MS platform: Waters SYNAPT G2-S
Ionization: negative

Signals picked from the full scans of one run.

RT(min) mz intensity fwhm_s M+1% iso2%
7.42 319.115 3.2e2 6 - -
7.42 499.168 3.1e2 21 - -
7.42 403.188 3.1e2 6 - -
7.42 249.082 2.6e2 10 - -
7.42 624.317 2.5e2 6 - -
7.44 183.102 1.5e3 5 - -
7.44 193.087 1.3e3 9 - -
7.44 381.188 6.1e2 11 - -
7.44 130.966 5.5e2 24 - -
7.44 233.117 3.0e2 6 - -
7.46 357.190 7.6e2 4 - -
7.46 343.048 4.1e2 9 - -
7.46 343.140 2.5e2 16 - -
7.46 386.161 2.4e2 8 - -
7.47 361.162 4.7e2 13 - -
7.47 331.246 4.4e2 12 - -
7.47 326.141 4.1e2 8 - -
7.47 527.029 2.9e2 16 - -
7.47 279.126 2.5e2 10 - -
7.49 236.095 2.4e3 13 13 -
7.49 275.094 7.4e2 13 - -
7.49 535.047 5.5e2 46 - -
7.49 453.172 4.0e2 6 - -
7.49 263.000 3.4e2 7 - -
7.49 302.143 2.7e2 15 - -
7.49 146.960 2.6e2 7 - -
7.49 316.118 2.5e2 9 - -
7.51 541.023 5.0e2 7 - -
7.51 281.174 3.5e2 9 - -
7.51 438.951 2.6e2 27 - -
7.51 254.956 2.3e2 14 - -
7.51 369.099 2.3e2 11 - -
7.54 269.040 3.6e2 5 - -
7.55 309.170 5.0e2 11 - -
7.55 313.238 4.0e2 5 - -
7.55 376.994 3.8e2 11 - -
7.57 351.179 2.7e3 7 21 -
7.57 395.205 6.0e2 6 - -
7.57 273.028 2.7e2 7 - -
7.57 348.177 2.7e2 7 - -
7.59 384.183 3.7e2 11 - -
7.59 385.177 2.9e2 12 - -
7.59 215.002 2.7e2 18 - -
7.59 124.007 2.3e2 15 - -
7.60 293.138 1.0e3 13 24 -
7.60 383.202 5.0e2 5 - -
7.60 253.107 4.3e2 9 - -
7.60 529.055 2.6e2 11 - -
7.62 611.134 9.1e2 19 - -
7.62 377.159 3.8e2 17 - -
7.62 955.444 3.3e2 18 - -
7.64 253.015 6.6e2 6 - -
7.64 315.252 4.5e2 9 - -
7.64 296.094 3.9e2 9 - -
7.64 335.021 2.9e2 6 - -
7.66 323.022 8.0e2 8 - -
7.66 173.060 7.4e2 10 - -
7.66 714.170 3.6e2 6 - -
7.66 555.040 3.0e2 13 - -
7.67 303.125 8.1e2 14 - -
7.67 365.194 6.5e2 14 - -
7.67 403.042 5.8e2 10 - -
7.67 255.101 5.5e2 6 - -
7.69 283.060 3.3e3 8 26 -
7.69 268.037 8.9e2 8 - -
7.69 345.063 8.1e2 13 16 -
7.69 398.121 8.0e2 8 - -
7.69 253.050 4.7e2 54 - -
7.72 371.125 4.9e2 14 - -
7.72 499.715 3.8e2 28 - -
7.72 271.060 2.6e2 9 - -
7.72 455.005 2.4e2 8 - -
7.74 403.045 6.7e2 7 - -
7.74 351.015 6.6e2 9 - -
7.74 160.018 3.2e2 15 - -
7.74 223.170 3.2e2 3 - -
7.74 188.986 3.1e2 35 - -
7.74 313.147 2.8e2 14 - -
7.74 283.264 2.2e2 19 - -
7.77 305.141 6.9e2 6 - -
7.77 271.191 5.8e2 4 - -
7.77 379.173 2.3e2 24 - -
7.77 248.898 2.2e2 16 - -
7.77 193.087 2.2e2 17 - -
7.79 342.226 2.2e3 8 - -
7.79 194.082 1.6e3 3 - -
7.79 259.064 1.5e3 10 17 -
7.79 333.005 1.1e3 94 - -
7.79 350.033 9.8e2 7 - -
7.79 361.075 8.7e2 5 - -
7.79 293.175 5.5e2 6 - -
7.79 245.011 5.2e2 10 - -
7.79 207.993 5.1e2 30 - -
7.79 794.392 5.0e2 27 - -
7.79 279.122 4.6e2 26 - -
7.79 322.042 3.6e2 15 - -
7.79 238.050 3.3e2 7 - -
7.79 337.163 2.8e2 6 - -
7.80 199.996 3.0e3 67 24 -
7.80 237.112 8.9e2 13 - -
7.80 313.237 8.5e2 4 - -
7.80 499.214 5.0e2 19 40 -
7.80 499.172 4.5e2 15 - -
7.80 291.035 3.6e2 6 - -
7.80 793.378 3.5e2 3 - -
7.82 364.183 2.5e2 29 - -
7.82 292.156 2.4e2 15 - -
7.84 257.048 7.5e2 3 - -
7.84 477.165 5.0e2 8 - -
7.84 343.141 3.0e2 10 - -
7.84 526.243 2.3e2 19 - -
7.86 275.058 1.8e3 9 17 -
7.86 351.178 1.5e3 6 - -
7.86 265.145 1.5e3 10 - -
7.86 328.157 1.1e3 8 24 -
7.86 401.158 6.7e2 4 - -
7.86 547.012 4.0e2 15 32 -
7.86 334.008 2.5e2 22 - -
7.86 469.162 2.2e2 26 - -
7.87 209.085 1.4e3 11 17 -
7.87 422.979 4.1e2 60 - -
7.87 317.106 2.7e2 10 - -
7.90 702.273 1.8e3 16 35 13
7.90 953.427 6.9e2 65 - -
7.90 320.033 2.6e2 14 - -
7.92 311.221 6.0e2 12 - -
7.92 200.995 3.6e2 15 - -
7.92 313.061 3.4e2 11 - -
7.92 173.998 2.6e2 13 - -
7.94 333.169 1.1e3 14 19 -
7.94 265.109 2.4e2 15 - -
7.95 335.184 9.8e2 4 - -
7.95 300.124 7.7e2 4 - -
7.95 251.131 2.5e2 8 - -
7.95 383.185 2.4e2 14 - -
7.95 372.143 2.2e2 8 - -
7.97 185.118 3.0e2 6 - -
7.97 724.253 2.9e2 7 - -
7.97 280.973 2.9e2 11 - -
7.99 498.285 3.4e2 13 45 -
7.99 474.106 3.0e2 8 - -
7.99 249.083 2.8e2 31 - -
8.00 631.379 1.8e3 4 - -
8.00 304.157 4.7e2 18 - -
8.00 341.153 4.2e2 9 - -
8.00 402.110 3.2e2 13 - -
8.00 390.139 2.9e2 10 - -
8.00 438.954 2.9e2 18 - -
8.00 485.073 2.5e2 11 - -
8.02 387.093 4.3e2 9 - -
8.02 367.210 4.0e2 9 - -
8.02 277.110 2.7e2 22 - -
8.02 344.835 2.5e2 11 - -
8.04 689.308 1.6e3 8 31 20
8.04 313.237 1.1e3 5 - -
8.04 480.126 3.5e2 17 - -
8.04 727.262 3.2e2 8 - -
8.04 344.861 2.9e2 7 - -
8.04 384.179 2.7e2 4 - -
8.04 484.068 2.4e2 7 - -
8.04 344.813 2.2e2 12 - -
8.06 711.290 1.4e3 8 39 13
8.06 315.253 1.0e3 4 - -
8.06 444.076 8.3e2 10 - -
8.06 442.117 5.6e2 7 - -
8.06 428.110 4.8e2 7 - -
8.06 446.076 4.0e2 11 - -
8.06 344.847 3.2e2 13 - -
8.06 344.895 2.7e2 4 - -
8.08 445.219 1.3e3 6 - -
8.08 351.179 8.7e2 8 - -
8.08 464.099 7.2e2 11 21 -
8.08 377.158 3.5e2 6 - -
8.08 474.110 3.1e2 8 - -
8.08 393.192 2.9e2 7 - -
8.10 293.211 7.1e2 7 - -
8.10 194.905 5.0e2 6 - -
8.10 344.766 3.4e2 10 - -
8.10 415.174 3.0e2 7 - -
8.10 188.986 2.8e2 12 - -
8.10 341.002 2.8e2 7 - -
8.10 218.996 2.7e2 20 - -
8.12 309.206 3.1e2 9 - -
8.12 391.174 3.1e2 10 - -
8.12 360.147 2.3e2 17 - -
8.12 445.076 2.3e2 18 - -
8.14 307.154 7.0e2 11 - -
8.14 311.221 5.7e2 4 - -
8.14 269.048 2.5e2 18 - -
8.14 381.189 2.3e2 9 - -
8.15 374.162 2.4e2 10 - -
8.17 315.253 1.9e3 3 - -
8.17 371.241 1.5e3 3 - -
8.17 365.195 8.7e2 5 - -
8.19 470.344 6.2e2 6 - -
8.19 295.227 4.2e2 6 - -
8.19 541.026 3.5e2 39 - -
8.19 280.972 3.3e2 5 - -
8.20 271.063 1.3e3 4 - -
8.20 499.716 3.2e2 14 - -
